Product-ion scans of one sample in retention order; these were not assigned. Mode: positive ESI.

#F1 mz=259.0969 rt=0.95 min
129.9916 11.7, 177.0003 14.2, 202.0605 13.0, 203.0716 9.7, 227.0730 13.0, 231.9774 12.5
234.9440 9.3, 241.9222 10.1, 243.0606 9.7, 259.0981 100.0

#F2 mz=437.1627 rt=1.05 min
142.0758 10.0, 223.0526 7.0, 226.9867 6.7, 239.0390 7.0, 278.9198 7.3, 328.9099 8.8
365.8641 7.0, 373.0103 6.4, 394.8269 8.2, 437.1666 100.0

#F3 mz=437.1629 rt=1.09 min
117.8821 7.3, 231.0436 6.4, 231.1136 7.1, 236.0333 7.3, 251.0174 6.0, 260.9596 6.9
267.1085 7.5, 275.1114 12.1, 379.9772 6.0, 437.1645 100.0

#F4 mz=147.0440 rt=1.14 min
97.0052 5.2, 105.0285 8.1, 117.9509 9.0, 119.0484 54.8, 119.9703 15.7, 129.9990 8.6
133.9832 14.3, 147.0465 100.0

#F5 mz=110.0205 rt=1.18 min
86.0048 16.9, 87.0041 100.0, 87.1021 11.0, 90.9419 11.0, 95.0101 13.5, 96.0086 66.3
98.0131 21.5, 99.0138 24.5, 105.0113 19.0, 110.0166 14.8

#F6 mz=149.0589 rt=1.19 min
84.9576 7.8, 125.0025 7.8, 130.0060 9.8, 130.9717 9.4, 132.0043 10.2, 149.0594 100.0

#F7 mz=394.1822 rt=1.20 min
232.0992 11.2, 234.0770 38.3, 235.0448 5.8, 248.1210 13.4, 255.0941 5.8, 257.0287 8.4
290.1333 8.1, 308.1445 61.0, 309.1462 6.5, 394.1850 100.0

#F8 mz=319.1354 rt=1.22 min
159.0732 14.8, 180.0838 11.8, 211.9265 16.0, 235.0944 14.3, 236.0967 14.8, 242.0328 13.5
268.0330 16.0, 283.2661 13.5, 317.0858 12.2, 319.1382 100.0

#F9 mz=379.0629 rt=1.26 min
119.0489 20.3, 147.0443 46.1, 151.0397 15.5, 169.0276 13.5, 177.0615 11.6, 184.0978 14.2
220.1207 20.3, 233.0271 54.2, 291.0088 11.9, 379.0591 100.0

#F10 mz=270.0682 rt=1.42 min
125.0350 15.7, 176.0536 27.9, 177.0060 18.6, 189.0434 26.3, 219.0184 19.9, 227.0746 45.8
228.2481 16.7, 236.0682 42.6, 248.0846 16.7, 270.0670 100.0

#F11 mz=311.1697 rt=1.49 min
85.0297 26.3, 91.0528 100.0, 131.1100 15.7, 149.0625 14.7, 149.1147 53.9, 207.0665 20.7
227.0982 13.8, 244.9774 14.3, 271.0718 14.3, 273.0270 13.4

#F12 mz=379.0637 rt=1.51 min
119.0497 7.6, 147.0436 33.3, 148.0480 4.8, 169.0252 14.4, 177.0628 4.1, 218.0802 2.9
233.0289 36.1, 234.0339 5.2, 258.0747 3.4, 379.0653 100.0

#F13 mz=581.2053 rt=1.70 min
152.0767 6.0, 218.9628 6.0, 333.1548 8.4, 337.1030 6.8, 365.0668 5.4, 389.0994 7.2
496.2008 5.6, 537.2130 46.9, 538.2208 6.8, 581.2029 100.0

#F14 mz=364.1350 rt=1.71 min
133.0994 13.9, 201.1305 12.1, 209.0051 8.5, 257.0403 8.8, 268.0881 9.1, 311.1875 8.5
316.1004 13.0, 326.1960 9.1, 344.2541 9.4, 364.1339 100.0

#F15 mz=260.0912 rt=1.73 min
155.0362 7.1, 173.0823 22.7, 186.0501 9.1, 196.0831 10.6, 199.0734 6.5, 200.0431 6.5
216.1026 100.0, 217.1047 33.3, 250.0902 7.8, 260.0919 71.0

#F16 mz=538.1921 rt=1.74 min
176.0681 11.9, 202.0860 14.2, 230.1156 40.2, 260.1272 7.9, 272.1254 49.0, 290.1328 12.8
395.4836 8.6, 494.2046 32.4, 507.4971 11.9, 538.1879 100.0

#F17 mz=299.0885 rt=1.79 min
145.0545 28.4, 154.0559 19.6, 184.0660 24.4, 193.0666 19.2, 205.0721 50.5, 223.0889 29.5
227.0665 35.1, 256.0892 93.4, 277.0914 29.9, 299.0876 100.0

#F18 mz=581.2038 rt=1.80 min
149.1183 3.2, 171.0990 2.0, 315.1436 4.1, 375.1579 3.0, 495.2057 5.5, 496.2091 1.9
537.2165 31.9, 538.2126 6.2, 539.2111 1.7, 581.2045 100.0

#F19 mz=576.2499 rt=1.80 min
105.0173 19.8, 127.0380 32.6, 149.1159 100.0, 231.0503 15.8, 249.0591 19.6, 397.1725 10.9
495.2032 18.8, 537.2127 56.0, 573.1749 11.1, 576.2478 49.5

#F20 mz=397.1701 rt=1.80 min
106.0196 8.4, 121.1430 7.6, 127.0393 13.7, 131.1075 22.5, 145.0310 9.2, 145.0461 10.8
149.1180 100.0, 159.0325 19.9, 159.1063 7.2, 351.8767 8.6

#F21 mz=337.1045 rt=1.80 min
147.0220 4.7, 147.0429 22.9, 176.0727 7.4, 177.0825 4.7, 178.0750 4.7, 189.0891 4.0
252.1028 4.7, 292.0503 4.3, 335.0530 4.0, 337.1065 100.0

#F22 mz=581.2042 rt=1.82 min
176.9541 10.4, 211.0618 13.2, 292.0369 12.6, 298.9720 10.4, 315.1375 10.4, 375.1704 11.8
537.2151 100.0, 538.2186 25.6, 539.2275 12.6, 581.2071 98.9

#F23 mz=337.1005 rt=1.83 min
131.9687 13.6, 147.0380 7.8, 176.0701 9.8, 211.0641 47.6, 212.0720 6.7, 246.0313 7.4
268.9544 5.4, 292.0269 32.1, 294.0227 8.5, 337.1035 100.0

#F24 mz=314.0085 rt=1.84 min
105.0331 5.7, 107.0434 5.2, 149.0586 36.1, 180.0449 7.6, 210.0571 12.9, 211.0573 6.0
240.9469 8.7, 272.9488 4.9, 311.0162 5.0, 314.0104 100.0

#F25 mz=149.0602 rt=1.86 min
80.9949 12.4, 105.0347 23.6, 108.0653 9.8, 120.0366 10.2, 121.0657 10.7, 126.9582 8.9
128.0221 10.2, 130.0096 8.0, 132.0020 9.3, 149.0603 100.0

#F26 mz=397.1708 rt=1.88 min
117.0905 12.2, 127.0418 4.2, 131.1053 11.0, 149.1164 100.0, 159.0304 3.2, 250.0665 3.3

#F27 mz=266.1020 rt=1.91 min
84.0449 27.5, 91.0535 20.6, 92.0558 7.7, 102.0544 21.0, 130.0491 100.0, 131.0519 7.3
148.0595 32.7, 220.0978 12.7, 249.1046 7.5, 266.1000 58.2

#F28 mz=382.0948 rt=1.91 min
85.0293 5.5, 191.0348 11.2, 203.0348 8.7, 203.0695 6.6, 219.0638 100.0, 243.0643 7.8
261.0174 4.8, 261.0768 53.6, 262.0787 8.5, 382.0982 18.6

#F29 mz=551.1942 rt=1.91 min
133.9683 11.9, 177.0592 13.8, 207.0639 10.2, 235.0628 10.4, 507.2097 65.3, 508.2030 13.1
526.9926 52.0, 527.9373 12.8, 548.2390 14.3, 551.1982 100.0

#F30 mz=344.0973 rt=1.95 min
85.0273 5.6, 108.0667 4.6, 116.0463 5.5, 134.0606 100.0, 135.0652 9.6, 163.0777 14.9
197.1132 4.3, 245.1173 5.0, 279.0380 6.0, 344.0959 17.2

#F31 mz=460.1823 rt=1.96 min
175.0387 5.6, 189.0908 29.2, 190.0908 4.2, 201.0920 4.9, 217.0890 7.7, 219.1005 8.4
245.0803 32.3, 246.0831 4.5, 263.0899 100.0, 264.0939 9.2

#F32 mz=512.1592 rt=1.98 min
175.0386 14.7, 187.0358 3.7, 201.0530 3.1, 229.0399 3.5, 229.0861 100.0, 230.0880 18.1
391.1410 22.8, 392.1417 3.3, 512.1541 3.9

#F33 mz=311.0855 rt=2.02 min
112.9899 5.8, 128.9871 5.0, 131.0042 7.5, 149.0130 4.8, 193.0495 100.0, 194.0518 5.8
237.0289 11.9, 288.0672 44.2, 289.0716 12.0, 291.0388 9.0

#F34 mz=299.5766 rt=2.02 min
186.9719 14.6, 193.0503 100.0, 194.0550 42.3, 207.0250 13.0, 244.0858 13.8, 257.0348 14.6
266.9962 18.2, 273.8690 13.8, 279.0968 13.0, 288.0664 34.0

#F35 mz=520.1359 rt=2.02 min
189.1300 6.9, 193.0495 100.0, 194.0526 8.4, 207.1365 14.8, 215.0309 5.2, 225.1449 20.6
331.0975 6.0, 355.0995 35.9, 356.1049 9.2, 520.1353 24.2

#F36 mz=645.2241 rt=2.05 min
127.0412 47.5, 149.1164 100.0, 213.0394 14.5, 231.0539 25.4, 249.0573 25.2, 273.0600 49.1
443.0795 22.0, 461.0976 24.5, 479.1018 64.4, 480.1178 15.0

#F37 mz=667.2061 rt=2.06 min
199.1156 5.7, 519.1962 5.5, 537.2224 21.7, 579.2239 40.7, 580.2274 14.6, 581.1921 9.6
622.0164 6.0, 623.2222 21.6, 630.1159 5.3, 667.2017 100.0

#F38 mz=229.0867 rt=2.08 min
113.9627 36.8, 152.9819 46.0, 163.0400 35.5, 171.1097 34.2, 175.0325 48.7, 181.9549 35.5
187.0379 100.0, 188.0282 43.4, 204.9652 52.6, 214.0627 56.6

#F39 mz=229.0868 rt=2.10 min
145.9319 9.9, 146.9670 9.6, 163.9643 11.9, 187.0405 10.8, 196.1358 9.6, 198.1117 12.7
200.9785 9.1, 204.9689 11.6, 218.0729 9.1, 229.0848 100.0

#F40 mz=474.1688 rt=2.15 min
127.0327 22.8, 177.0527 16.6, 185.0976 100.0, 186.1018 21.6, 191.0646 11.2, 203.0692 42.6
209.0821 27.1, 430.1783 86.4, 431.1813 20.2, 474.1678 66.2

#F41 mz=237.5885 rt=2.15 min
127.0324 44.8, 128.0330 7.3, 163.0815 7.0, 175.0393 16.8, 186.1066 27.4, 187.0417 21.0
188.1020 11.1, 203.0697 100.0, 204.0757 18.1, 230.0970 14.1

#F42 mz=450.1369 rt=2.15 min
135.0625 11.5, 147.0638 24.5, 152.0732 10.9, 153.0746 16.6, 164.0867 15.3, 202.0824 15.5
364.1331 17.0, 406.1485 29.2, 448.2231 9.9, 450.1384 100.0

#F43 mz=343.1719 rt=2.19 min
100.0580 4.0, 106.0660 4.9, 116.0467 4.5, 125.0922 4.1, 134.0340 4.4, 134.0595 84.3
260.1424 3.7, 341.1624 15.8, 341.2730 4.9, 343.1716 100.0

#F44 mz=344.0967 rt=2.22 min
134.0600 100.0, 134.0860 4.2, 135.0634 19.3, 344.0982 20.3

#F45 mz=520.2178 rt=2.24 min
121.0654 15.8, 147.0453 15.1, 152.1082 14.9, 175.0385 19.4, 176.0402 5.7, 207.0649 100.0
208.0689 11.4, 351.1096 6.9, 369.1151 8.0, 520.2175 94.7

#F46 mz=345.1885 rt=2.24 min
134.0590 6.3, 163.0731 3.5, 181.0461 1.8, 187.0061 2.1, 207.0486 1.9, 272.9428 1.8
306.0936 2.2, 343.0844 3.3, 343.1721 25.6, 345.1892 100.0

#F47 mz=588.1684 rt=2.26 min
177.0331 81.2, 183.0812 42.4, 195.0821 34.7, 196.0892 36.3, 229.0696 72.8, 230.0716 26.7
536.1521 100.0, 537.1474 21.6, 554.1667 29.7, 570.1598 64.1

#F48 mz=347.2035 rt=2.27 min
345.1890 91.0, 347.2025 100.0

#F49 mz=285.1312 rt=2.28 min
172.0449 8.2, 173.0497 11.0, 198.0541 20.9, 226.0487 10.1, 243.0525 26.4, 258.0678 6.8
269.0758 6.4, 271.0450 10.8, 274.9155 6.0, 285.1322 100.0

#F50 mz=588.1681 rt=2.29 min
131.0442 22.6, 177.0331 41.1, 183.0797 19.1, 195.0788 20.5, 196.0892 25.5, 229.0693 89.1
230.0725 22.4, 536.1493 100.0, 537.1533 22.3, 570.1589 56.5

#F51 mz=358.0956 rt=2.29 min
131.0511 4.4, 149.0253 10.2, 177.0543 100.0, 177.0912 3.9, 178.0553 9.5, 179.0326 3.8
195.0630 4.2, 219.0638 18.2, 237.0762 29.4, 238.0801 6.0

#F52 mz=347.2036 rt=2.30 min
131.0488 3.8, 217.0237 4.3, 223.0903 4.2, 225.0087 3.8, 229.0802 4.9, 288.9398 4.6
306.9872 4.2, 345.1056 7.3, 345.1838 74.3, 347.2025 100.0

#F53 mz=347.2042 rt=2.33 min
127.0319 7.1, 166.9684 5.9, 176.9944 5.3, 187.0748 5.1, 211.0807 11.2, 234.9906 5.1
327.0982 10.8, 337.2702 5.7, 345.1863 6.9, 347.2019 100.0

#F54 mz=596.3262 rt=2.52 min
177.0646 13.4, 185.0564 14.1, 187.0794 16.0, 312.2502 26.0, 330.2636 29.8, 348.2745 30.5
399.2406 13.0, 593.1735 21.8, 594.2094 24.4, 596.3344 100.0

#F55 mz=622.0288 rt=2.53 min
175.0343 3.6, 207.0623 13.1, 287.9485 3.9, 369.1133 5.6, 393.9726 4.9, 455.9817 3.9
531.1663 4.6, 539.9995 6.4, 558.0182 4.2, 622.0298 100.0

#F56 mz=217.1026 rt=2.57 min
121.0651 100.0, 134.0589 72.0, 135.0628 10.3, 138.0346 10.0, 138.0917 6.6, 176.1411 6.6
193.0150 10.3, 199.1388 7.7, 215.0254 20.1, 217.0999 15.8

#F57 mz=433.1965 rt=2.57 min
134.0586 68.6, 138.0893 15.5, 163.0758 20.5, 173.0641 12.5, 242.1152 13.8, 286.0843 12.5
296.1082 58.2, 393.1980 17.6, 398.1630 13.4, 433.2027 100.0

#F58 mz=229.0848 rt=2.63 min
112.0873 13.7, 128.0643 9.8, 162.9282 13.3, 171.0564 14.9, 175.0341 18.0, 181.9520 11.0
204.9688 14.9, 211.0749 14.1, 211.1020 14.9, 229.0831 100.0

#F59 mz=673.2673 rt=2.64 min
171.0769 8.0, 195.0807 8.7, 198.0694 10.0, 207.0655 8.9, 213.0906 100.0, 357.1383 7.4
375.1436 48.9, 376.1320 10.0, 537.2116 13.9, 671.2830 10.0

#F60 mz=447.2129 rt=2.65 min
121.0661 8.6, 134.0591 50.0, 135.0611 6.5, 152.0728 3.3, 152.1074 15.0, 153.1103 2.5
296.1106 2.9, 447.2122 100.0

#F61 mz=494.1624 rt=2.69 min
133.1004 26.1, 175.0383 9.0, 203.0744 11.6, 207.1368 10.8, 225.1445 9.0, 245.0810 100.0
246.0845 24.8, 326.1004 8.4, 332.1120 75.6, 494.1650 65.6

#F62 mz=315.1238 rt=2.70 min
149.0395 10.6, 149.0600 100.0, 174.9916 10.3, 202.0499 15.0, 227.0554 13.6, 230.0443 12.8
244.0608 10.3, 254.0793 12.8, 257.0676 13.9, 263.0817 11.4

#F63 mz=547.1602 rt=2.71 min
105.0334 32.2, 151.0375 7.5, 240.1006 88.7, 241.1085 11.6, 285.0389 6.4, 285.0724 100.0
286.0820 13.7, 526.9921 6.3, 527.4850 10.0, 544.2051 7.5

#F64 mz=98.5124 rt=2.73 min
87.0038 100.0, 96.0007 33.9, 96.0613 12.5

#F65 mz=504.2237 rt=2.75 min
105.0331 83.0, 127.0378 12.2, 193.0477 14.0, 202.1157 13.2, 219.1726 17.0, 220.1373 15.7
235.1703 13.5, 324.1623 20.8, 342.1712 100.0, 343.1728 13.7

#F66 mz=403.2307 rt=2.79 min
401.1317 4.5, 401.2136 100.0, 403.2285 75.5

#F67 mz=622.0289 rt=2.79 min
131.0885 5.2, 137.0555 5.1, 201.0529 9.1, 287.9444 4.9, 325.1067 7.3, 337.0916 4.9
355.1175 18.4, 517.1702 6.8, 540.0196 10.1, 622.0287 100.0

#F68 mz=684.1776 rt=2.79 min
152.1077 7.1, 185.0952 5.9, 213.0921 59.6, 214.0907 5.6, 274.0718 100.0, 275.0753 12.7
478.1465 6.9, 522.1251 43.6, 523.1287 13.5, 684.1747 36.3

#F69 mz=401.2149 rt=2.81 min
115.0751 2.9, 133.0849 2.6, 145.0928 2.6, 195.0669 2.6, 382.2638 2.6, 383.2624 6.4
384.2641 2.6, 399.1155 2.6, 399.1987 33.3, 401.2137 100.0

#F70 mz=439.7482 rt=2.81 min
86.0679 10.9, 125.0185 7.2, 157.0546 8.8, 243.1268 7.7, 312.6616 12.3, 369.2192 10.5
413.9648 8.6, 422.1479 9.1, 425.7654 8.4, 439.7472 100.0

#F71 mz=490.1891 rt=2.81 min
133.1002 13.0, 147.0469 9.8, 175.0363 16.0, 179.0746 12.1, 207.0644 100.0, 208.0668 15.8
235.0722 9.8, 306.0878 8.2, 355.1083 8.5, 369.1181 13.0

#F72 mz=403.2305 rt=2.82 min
401.2157 77.9, 403.2296 100.0

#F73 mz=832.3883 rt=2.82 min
177.0325 10.5, 267.1363 7.0, 437.1921 6.9, 455.1952 11.4, 585.2996 11.9, 603.2706 8.7
603.3077 10.5, 621.3091 8.3, 649.3084 7.9, 832.3922 100.0

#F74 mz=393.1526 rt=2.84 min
163.0108 4.6, 175.0366 62.6, 230.9399 5.8, 231.1011 100.0, 244.1024 5.0, 245.1363 4.9
272.1292 27.3, 273.8136 4.9, 288.1777 6.6, 379.2372 11.8

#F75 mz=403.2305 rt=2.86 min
401.1517 2.1, 401.2157 55.3, 403.2310 100.0

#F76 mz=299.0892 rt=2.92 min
121.1032 5.7, 127.0365 5.2, 133.0997 8.3, 135.1166 5.9, 187.1091 5.9, 207.0192 6.5
247.1345 13.4, 250.9404 6.2, 279.0553 9.3, 299.0879 100.0

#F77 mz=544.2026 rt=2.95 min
146.0963 54.8, 160.1084 22.4, 278.1388 100.0, 296.1519 88.3, 297.1523 19.4, 299.0940 22.4
459.0995 16.7, 498.4991 30.4, 507.4967 31.1, 508.0076 19.7

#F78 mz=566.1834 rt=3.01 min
97.0280 8.3, 177.0565 10.3, 218.0906 8.7, 218.1163 8.7, 229.0962 8.1, 318.1354 9.1
480.1859 18.0, 515.6757 7.5, 522.1954 44.0, 566.1855 100.0

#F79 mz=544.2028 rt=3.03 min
146.0955 32.2, 147.1019 16.2, 160.1102 18.6, 192.1020 27.4, 278.1389 100.0, 279.1372 25.3
296.1480 81.4, 369.1245 19.9, 498.4920 27.7, 507.5047 34.8

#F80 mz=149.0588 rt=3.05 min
88.0133 8.9, 105.0318 13.3, 127.9704 9.3, 130.0189 8.0, 132.0126 8.9, 136.0428 13.3
149.0612 100.0

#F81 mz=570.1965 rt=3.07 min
224.1072 6.4, 285.0978 6.0, 320.0512 5.4, 347.0961 5.4, 348.1161 5.7, 410.1404 5.6
508.1985 12.2, 509.1868 10.3, 567.1854 12.5, 570.1950 100.0

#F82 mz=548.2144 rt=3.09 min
105.0345 32.3, 181.0152 13.4, 224.0584 11.8, 224.1069 100.0, 225.1135 21.9, 242.1167 75.7
243.1242 27.2, 341.2677 9.9, 526.4921 13.6, 548.2087 16.2

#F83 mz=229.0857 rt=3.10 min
99.0539 12.1, 128.9323 9.7, 159.9662 10.1, 174.9825 8.7, 186.9551 12.8, 187.0406 16.8
204.9627 11.1, 213.0628 10.1, 214.0628 10.7, 229.0837 100.0

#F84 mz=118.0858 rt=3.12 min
74.9545 7.2, 118.0871 100.0

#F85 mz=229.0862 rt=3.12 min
91.9567 6.4, 159.9718 6.8, 181.9533 7.4, 183.0768 6.8, 187.0378 7.1, 200.0454 7.1
204.9677 8.3, 214.0607 7.7, 219.0799 12.3, 229.0881 100.0

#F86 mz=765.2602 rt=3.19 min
439.2139 18.0, 440.2193 12.9, 457.2289 15.4, 483.2058 25.2, 501.2270 17.7, 581.1689 16.6
701.2128 100.0, 702.2221 37.3, 703.2186 19.9, 719.2153 15.2

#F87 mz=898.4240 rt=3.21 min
166.0550 8.6, 198.1257 9.0, 226.1172 30.7, 227.1250 11.7, 318.1268 8.0, 357.1588 6.9
543.2348 9.8, 671.3052 9.6, 799.3520 13.8, 898.4223 100.0

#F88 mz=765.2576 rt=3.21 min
207.0630 11.7, 421.2033 9.7, 431.2045 9.9, 439.2118 17.7, 483.2057 25.9, 511.1657 11.4
599.1871 9.3, 701.2130 100.0, 702.2147 31.5, 719.2234 14.4

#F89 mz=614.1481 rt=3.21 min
131.0509 15.8, 189.0503 18.0, 207.0644 14.4, 213.0593 14.0, 231.0476 24.8, 249.0248 18.7
273.0567 100.0, 274.0585 23.7, 307.0961 14.4, 453.1280 15.1

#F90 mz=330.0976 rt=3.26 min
106.0393 46.3, 122.1093 28.2, 149.0602 100.0, 240.0757 36.9, 272.0573 74.5, 286.1297 31.5
300.0501 70.5, 300.1161 32.2, 314.0628 70.5, 315.0704 94.0

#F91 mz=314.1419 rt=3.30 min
107.0509 6.0, 149.0599 52.1, 152.9835 5.5, 176.1068 7.1, 178.0897 9.2, 178.1240 11.4
220.1342 25.0, 248.1315 7.6, 263.1054 4.2, 314.1417 100.0

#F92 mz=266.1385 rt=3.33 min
123.0425 10.7, 148.1098 33.8, 160.1104 49.6, 165.1165 16.5, 178.1253 17.3, 192.1400 48.2
193.1336 12.1, 206.1157 50.0, 220.1355 54.8, 266.1363 100.0

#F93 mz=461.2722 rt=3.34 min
115.0797 3.0, 149.0629 2.5, 159.0300 3.4, 191.1273 2.3, 387.9877 2.7, 406.0355 2.4
438.1407 2.6, 441.2937 4.1, 459.2530 6.0, 461.2704 100.0

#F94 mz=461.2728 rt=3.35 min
177.1120 3.3, 177.1671 5.7, 195.1836 4.0, 213.1837 5.7, 277.1437 3.3, 441.3051 5.8
441.3415 4.1, 442.3134 3.8, 459.2583 19.6, 461.2721 100.0

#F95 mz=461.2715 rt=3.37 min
117.0892 1.8, 127.0362 1.8, 195.1730 3.3, 213.1908 3.7, 231.0486 1.8, 249.0654 2.1
441.3062 4.0, 442.3067 4.5, 459.2582 42.6, 461.2718 100.0

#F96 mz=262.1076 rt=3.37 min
152.0990 11.8, 167.1085 11.8, 187.0335 23.1, 203.0691 56.5, 204.0740 13.7, 212.0410 13.7
213.0246 13.7, 245.0434 16.1, 245.0805 100.0, 246.0876 32.9

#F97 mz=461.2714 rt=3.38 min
459.1870 2.3, 459.2573 63.0, 461.2715 100.0

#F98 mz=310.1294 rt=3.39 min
136.0373 11.3, 160.0751 100.0, 171.0896 11.3, 190.0878 32.9, 220.0976 10.8, 222.1106 9.6
250.1049 18.1, 264.1241 9.6, 278.1006 42.6, 310.1286 13.9

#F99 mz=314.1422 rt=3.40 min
105.0341 17.8, 135.1255 11.6, 149.0583 68.8, 150.0640 9.7, 176.0997 8.6, 178.0788 11.9
193.1462 14.8, 219.0668 10.2, 271.9739 8.4, 314.1392 100.0

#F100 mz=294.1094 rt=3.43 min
131.0464 6.9, 159.0031 10.4, 202.0848 14.6, 203.0850 10.8, 256.1404 8.3, 274.1381 18.8
275.0258 10.4, 284.7492 7.3, 292.1976 7.3, 294.1125 100.0

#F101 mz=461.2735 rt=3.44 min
459.2563 100.0, 461.2707 89.6

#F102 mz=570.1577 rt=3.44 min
128.0575 22.9, 147.0459 35.2, 179.0484 24.8, 180.0489 24.3, 226.0524 44.3, 294.1132 29.5
404.0971 35.2, 526.4964 30.5, 552.1447 100.0, 553.1458 40.5

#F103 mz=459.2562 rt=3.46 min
115.0761 1.9, 117.0868 1.7, 131.0739 2.4, 439.2878 3.3, 440.2917 2.7, 441.3076 7.3
450.1570 1.9, 457.2394 23.0, 457.3139 1.7, 459.2570 100.0

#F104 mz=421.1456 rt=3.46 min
105.0310 16.5, 133.1022 5.9, 147.0416 6.3, 245.0646 10.5, 289.0501 37.5, 291.0678 5.3
377.1608 15.6, 379.1701 6.0, 419.1678 7.7, 421.1473 100.0

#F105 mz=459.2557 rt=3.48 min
131.0654 2.8, 133.0858 3.0, 339.7446 1.9, 401.2187 2.5, 439.2915 3.2, 441.3057 2.4
457.1440 3.0, 457.1748 3.9, 457.2405 26.0, 459.2573 100.0

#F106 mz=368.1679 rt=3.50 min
127.0434 12.5, 201.0885 9.5, 205.0571 11.8, 241.0278 10.0, 347.0232 10.2, 350.1590 13.8
350.6638 11.0, 359.1627 23.8, 366.1403 12.8, 368.1654 100.0

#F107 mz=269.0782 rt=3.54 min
115.0575 16.2, 147.9483 10.1, 163.0365 10.1, 187.1139 9.6, 247.0662 26.8, 250.0950 14.1
256.0761 10.1, 260.0791 10.6, 261.0188 15.7, 269.0798 100.0

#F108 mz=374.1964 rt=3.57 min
172.0753 12.3, 200.0731 4.8, 202.0861 17.7, 222.0928 4.8, 230.1158 27.0, 272.1275 33.2
273.1334 5.5, 354.6550 28.3, 355.1583 11.0, 374.1954 100.0

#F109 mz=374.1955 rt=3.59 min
230.1189 27.9, 231.1309 9.4, 259.1309 13.4, 272.1328 29.5, 326.1451 11.9, 340.6513 9.9
341.1697 10.5, 354.6572 100.0, 355.1573 37.9, 374.1930 58.1

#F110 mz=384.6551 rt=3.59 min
107.0499 8.1, 209.0022 5.1, 220.8190 5.0, 223.0583 5.6, 312.1050 7.1, 362.1410 5.1
363.1466 6.0, 376.6883 5.6, 378.6725 6.6, 384.6566 100.0

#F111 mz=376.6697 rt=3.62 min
199.1137 3.6, 216.0989 3.5, 292.1397 4.2, 297.1218 2.5, 308.8403 2.4, 340.6595 4.7
354.6543 11.9, 355.1550 7.6, 368.1564 2.8, 376.6682 100.0

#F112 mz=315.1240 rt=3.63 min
105.0329 14.3, 116.0081 7.0, 149.0593 100.0, 216.0824 7.0, 236.1248 8.4, 279.0608 7.0
279.2467 8.7, 281.0596 8.1, 299.1648 9.0, 313.1068 13.4

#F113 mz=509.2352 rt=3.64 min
176.0715 36.1, 189.0550 18.2, 244.1077 16.4, 244.1317 22.8, 258.0751 23.5, 261.1080 24.0
262.1394 29.9, 289.0504 36.6, 361.0277 12.8, 509.2287 100.0

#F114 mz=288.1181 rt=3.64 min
113.0207 22.6, 170.0907 4.8, 190.0220 3.9, 219.0245 4.1, 229.0873 4.6, 266.9117 5.2
273.0602 10.8, 273.1349 4.6, 286.0842 5.0, 288.1193 100.0

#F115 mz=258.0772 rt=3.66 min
133.0892 3.2, 170.0660 5.4, 190.0502 3.5, 192.0446 3.3, 215.0508 3.6, 226.1244 5.2
229.0508 5.5, 243.0529 36.6, 244.0556 4.3, 258.0767 100.0

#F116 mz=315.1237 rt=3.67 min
144.9779 14.6, 149.0596 100.0, 150.0638 16.9, 163.0423 14.6, 179.0708 10.6, 216.1018 12.2
272.0979 13.0, 279.0165 11.0, 282.0965 10.6, 313.2599 11.8

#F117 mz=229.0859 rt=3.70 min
128.9513 19.5, 147.0420 9.5, 149.0621 10.4, 163.0884 12.5, 175.1514 12.5, 194.0397 12.9
199.0387 15.8, 211.0799 10.8, 214.0611 19.1, 229.0876 100.0

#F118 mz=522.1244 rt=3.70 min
231.0516 6.3, 274.0713 100.0, 275.0739 16.6, 522.1244 54.7

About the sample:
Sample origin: Citrus sinensis
Acquired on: maXis 4G
Preparation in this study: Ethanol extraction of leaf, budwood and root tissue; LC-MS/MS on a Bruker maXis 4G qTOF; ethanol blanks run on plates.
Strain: Ruby Red scion
Setting: orchard grove
Genotype: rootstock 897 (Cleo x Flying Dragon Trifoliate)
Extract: ethanol
Material: Roots
Disease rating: 1
Project: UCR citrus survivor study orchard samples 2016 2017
